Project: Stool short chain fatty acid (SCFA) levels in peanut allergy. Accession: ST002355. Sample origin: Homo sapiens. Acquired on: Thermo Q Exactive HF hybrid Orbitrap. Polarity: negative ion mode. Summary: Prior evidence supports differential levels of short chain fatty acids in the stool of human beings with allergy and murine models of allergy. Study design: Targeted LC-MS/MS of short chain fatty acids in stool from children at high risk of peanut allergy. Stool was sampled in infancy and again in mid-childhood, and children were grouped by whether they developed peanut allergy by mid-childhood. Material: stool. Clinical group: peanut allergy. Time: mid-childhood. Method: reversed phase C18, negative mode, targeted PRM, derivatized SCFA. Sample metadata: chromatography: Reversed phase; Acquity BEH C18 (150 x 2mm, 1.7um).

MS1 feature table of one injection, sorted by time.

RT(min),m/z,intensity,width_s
6.96,358.860,1.3e4,31
6.96,314.139,1.1e4,2
6.96,365.888,1.1e4,28
6.96,240.910,1.1e4,19
6.96,242.874,1.1e4,3
6.96,170.870,9.2e3,28
6.96,256.894,8.8e3,1
6.96,235.990,8.7e3,13
6.96,309.870,8.7e3,38
6.96,274.960,8.3e3,8
6.96,327.973,7.7e3,4
6.96,384.874,7.7e3,2
6.96,247.890,7.5e3,2
6.96,185.915,6.9e3,24
6.96,181.931,6.7e3,2
6.96,323.909,2.1e4,76
6.96,218.320,1.2e4,1
6.96,363.869,1.2e4,66
6.96,318.874,1.1e4,4
6.96,283.064,1.1e4,9
6.96,392.869,1.1e4,2
6.96,239.053,1.0e4,11
6.96,390.901,9.0e3,45
6.96,186.938,8.4e3,65
6.96,245.046,7.4e3,2
6.96,197.807,7.4e3,2
6.96,259.909,6.7e3,5
6.96,324.942,6.5e3,10
6.97,306.961,2.1e4,3
6.97,273.918,1.5e4,6
6.97,292.870,1.4e4,66
6.97,182.896,1.1e4,12
6.97,223.728,9.0e3,1
6.97,176.816,8.9e3,11
6.97,373.132,7.2e3,4
6.97,166.942,6.7e3,19
6.97,286.969,9.9e3,66
6.97,259.013,9.6e3,6
6.97,237.897,7.1e3,44
6.97,160.914,1.5e4,3
6.97,315.090,1.1e4,21
6.97,325.862,9.7e3,30
6.97,197.081,9.2e3,35
6.97,239.934,7.3e3,1
6.97,187.941,6.1e3,3
6.98,208.020,3.0e4,3
6.98,285.051,1.9e4,10
6.98,397.130,8.4e3,7
6.98,312.935,8.3e3,7
6.98,366.930,8.3e3,4
6.98,385.938,8.0e3,63
6.98,233.946,7.9e3,21
6.98,319.889,7.8e3,6
6.98,151.039,6.3e3,2
6.98,208.126,2.8e4,2
6.98,293.884,1.8e4,65
6.98,218.934,1.1e4,38
6.98,221.902,1.0e4,65
6.98,430.928,7.2e3,8
6.98,259.118,6.6e3,16
6.99,204.901,8.9e3,14
6.99,207.918,7.8e3,25
6.99,267.886,6.9e3,5
6.99,159.893,6.8e3,4
6.99,244.985,2.2e4,35
6.99,180.929,1.1e4,7
6.99,215.926,1.1e4,33
6.99,279.954,7.2e3,6
6.99,200.940,6.7e3,2
6.99,156.065,6.5e3,21
7.00,159.981,8.2e3,29
7.00,169.049,6.9e3,31
7.00,263.889,6.6e3,4
7.00,315.863,6.5e3,5
7.00,384.081,1.8e4,3
7.00,174.914,1.5e4,6
7.00,352.070,9.9e3,2
7.00,171.940,9.9e3,13
7.00,238.889,7.4e3,6
7.00,365.067,7.2e3,5
7.00,426.848,7.2e3,14
7.00,180.040,6.9e3,8
7.01,272.889,6.8e3,4
7.01,241.108,6.6e3,5
7.01,257.819,1.4e4,64
7.01,379.089,1.2e4,2
7.01,187.873,1.1e4,59
7.01,200.128,8.6e3,65
7.01,169.833,6.3e3,2
7.02,269.085,9.2e3,17
7.02,278.114,9.0e3,2
7.02,316.874,7.8e3,46
7.02,213.055,1.1e4,4
7.02,162.018,8.5e3,30
7.02,189.870,7.4e3,44
7.02,356.940,6.9e3,5
7.03,387.876,6.5e3,8
7.03,200.997,6.2e3,6
7.03,255.822,1.5e4,59
7.03,416.132,8.2e3,1
7.03,280.938,6.8e3,3
7.04,455.178,2.1e4,3
7.04,428.159,1.0e4,3
7.04,255.123,9.8e3,26
7.04,460.170,7.4e3,2
7.04,385.132,7.3e3,9
7.04,197.922,6.9e3,7
7.04,433.836,6.3e3,3
7.04,242.874,8.1e3,11
7.05,384.893,6.2e3,4
7.05,301.918,1.3e4,67
7.05,478.124,7.0e3,3
7.05,240.924,6.9e3,10
7.05,288.858,6.3e3,5
7.05,173.044,6.2e3,9
7.06,309.879,1.7e4,67
7.06,335.099,7.4e3,3
7.07,290.873,1.7e4,66
7.07,296.088,9.5e3,2
7.07,315.863,6.7e3,2
7.07,197.807,6.1e3,8
7.07,309.041,2.1e4,23
7.08,261.892,1.1e4,23
7.08,392.869,8.8e3,62
7.08,180.930,7.8e3,4
7.08,222.905,9.3e3,64
7.08,241.108,6.9e3,15
7.09,217.107,6.5e3,1
7.09,163.940,6.1e3,4
7.09,287.044,1.5e4,3
7.09,241.038,9.3e3,2
7.09,297.095,6.7e3,10
7.09,176.883,6.4e3,4
7.09,215.067,6.1e3,16
7.10,170.832,8.5e3,47
7.10,223.028,7.4e3,2
7.10,234.157,7.3e3,2
7.10,393.893,6.5e3,4
7.10,247.890,6.3e3,5
7.11,154.995,9.3e3,61
7.11,335.150,8.1e3,12
7.11,183.913,6.7e3,3
7.11,201.112,6.3e3,2
7.11,160.914,1.3e4,4
7.11,180.930,9.2e3,2
7.11,274.960,7.0e3,2
7.11,373.905,6.1e3,9
7.11,385.049,6.5e3,5
7.12,325.111,6.4e3,3
7.12,251.089,6.2e3,3
7.12,307.890,1.0e4,65
7.13,190.946,7.2e3,20
7.15,400.909,7.6e3,17
7.15,437.848,7.3e3,35
7.15,243.087,6.7e3,11
7.15,362.147,1.0e4,3
7.15,256.894,8.5e3,61
7.15,384.893,6.5e3,8
7.16,315.863,6.6e3,4
7.16,350.923,7.3e3,30
7.16,398.886,7.1e3,8
7.16,237.955,7.1e3,26
7.16,319.889,6.8e3,14
7.16,160.914,1.4e4,2
7.16,152.882,6.7e3,2
7.16,204.966,6.5e3,8
7.17,369.860,7.6e3,3
7.17,444.891,7.0e3,8
7.17,155.873,6.7e3,2
7.17,223.901,9.8e3,64
7.18,283.064,7.8e3,5
7.18,168.835,6.5e3,7
7.19,243.955,9.2e3,64
7.19,215.009,2.4e4,2
7.19,377.866,9.4e3,63
7.19,301.905,6.1e3,4
7.20,180.040,2.2e4,3
7.20,160.914,1.1e4,2
7.20,174.001,8.8e3,63
7.20,244.939,6.2e3,4
7.20,198.922,7.2e3,21
7.21,241.882,2.0e4,66
7.21,324.942,6.7e3,14
7.22,162.838,1.2e4,48
7.22,344.125,1.0e4,28
7.22,283.064,7.4e3,18
7.22,315.863,6.7e3,5
7.22,344.161,6.5e3,6
7.23,314.923,8.3e3,63
7.23,267.847,1.5e4,65
7.23,167.836,9.9e3,58
7.23,247.890,7.5e3,19
7.23,411.109,6.7e3,10
7.24,160.914,1.4e4,3
7.24,168.948,8.4e3,18
7.24,317.089,1.8e4,3
7.24,162.084,8.7e3,2
7.24,225.915,8.0e3,62
7.24,387.876,6.7e3,9
7.25,265.889,2.1e4,66
